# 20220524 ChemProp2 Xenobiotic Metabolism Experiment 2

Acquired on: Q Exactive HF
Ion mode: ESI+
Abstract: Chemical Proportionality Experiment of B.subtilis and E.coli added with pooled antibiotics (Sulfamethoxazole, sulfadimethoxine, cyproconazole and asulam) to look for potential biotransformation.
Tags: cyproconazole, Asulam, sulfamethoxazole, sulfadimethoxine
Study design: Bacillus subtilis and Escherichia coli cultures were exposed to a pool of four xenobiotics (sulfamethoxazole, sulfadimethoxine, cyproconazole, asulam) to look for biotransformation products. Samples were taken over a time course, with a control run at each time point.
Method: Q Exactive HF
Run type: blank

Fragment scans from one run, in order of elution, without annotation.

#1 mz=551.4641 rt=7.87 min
MZ = 51.8952 57.0706 81.0704 224.7818 224.8030 282.2793 300.7296 327.0786 383.1411 439.2011 495.2673 551.4656
INTENSITY = 3.9 7.2 4.3 7.9 5.2 5.7 4.4 8.3 5.0 10.7 11.8 100.0

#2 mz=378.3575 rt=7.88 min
MZ = 57.0704 65.3618 74.0970 145.6326 221.5638 303.3287
INTENSITY = 10.6 4.3 100.0 3.8 18.5 5.5

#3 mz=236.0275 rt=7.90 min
MZ = 88.0223 127.0270 169.9692 213.0115 218.0348 236.0269
INTENSITY = 6.2 3.6 17.6 100.0 41.5 6.7

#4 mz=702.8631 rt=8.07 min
MZ = 59.0497 89.0599 90.9770 133.0860 158.9639 160.0514 226.9512 226.9718 294.9396 303.3286 362.9254 666.0096
INTENSITY = 3.9 3.7 71.4 1.3 65.3 1.0 100.0 1.5 2.1 2.2 5.5 1.1

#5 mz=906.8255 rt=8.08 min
MZ = 74.0971 90.9771 91.0579 158.9640 159.8106 223.8847 226.9513 294.9391 299.0618 344.7637 359.0266 362.9258 430.9137
INTENSITY = 6.3 41.4 2.4 49.5 1.2 1.3 100.0 5.7 2.2 1.5 1.8 23.3 7.5

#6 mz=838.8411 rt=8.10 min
MZ = 74.0971 90.9771 158.9640 199.0585 224.7808 226.9512 226.9759 362.9258 551.9451 672.6658
INTENSITY = 11.5 46.6 44.5 7.2 15.3 100.0 9.0 17.4 5.9 8.4

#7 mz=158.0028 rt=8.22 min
MZ = 72.0813 75.9360 78.9975 84.9599 93.9463 95.0493 97.0079 102.0918 106.9922 111.9566 113.0595 116.9619 120.0235 125.0025 134.9723 141.0002 148.0184 152.9829
INTENSITY = 6.0 9.7 9.0 1.2 3.4 2.8 37.4 1.7 22.4 1.7 5.9 9.1 1.8 100.0 15.5 1.5 5.3 1.9

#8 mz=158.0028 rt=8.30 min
MZ = 72.0813 75.9362 78.9975 95.0494 97.0079 106.9922 113.0600 116.9621 120.0238 125.0025 125.0245 130.0078 134.9726 148.0184
INTENSITY = 2.1 1.2 7.8 1.0 35.4 22.0 1.5 1.0 1.5 100.0 1.1 1.1 1.7 4.5

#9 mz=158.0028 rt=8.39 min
MZ = 72.0815 78.9976 97.0079 106.9922 113.0600 120.0233 125.0026 148.0185
INTENSITY = 1.2 8.0 34.6 22.9 1.0 1.2 100.0 4.0

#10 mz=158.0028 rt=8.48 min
MZ = 72.0814 78.9975 95.0494 97.0079 106.9922 113.0598 124.9810 125.0026 148.0184
INTENSITY = 1.7 8.3 1.3 34.9 21.7 1.3 1.0 100.0 3.6

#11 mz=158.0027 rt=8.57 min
MZ = 72.0815 78.9975 95.0494 97.0079 106.9922 113.0599 120.0235 125.0025 148.0182
INTENSITY = 1.5 8.7 2.1 35.5 22.5 1.4 1.3 100.0 3.5

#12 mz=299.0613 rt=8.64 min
MZ = 62.9221 66.9216 204.8543 218.8046 218.8303 268.9960 278.8291 281.0498 283.0297 285.0304 299.0617
INTENSITY = 4.7 4.5 5.3 8.6 41.5 7.6 4.9 5.5 20.0 9.9 100.0
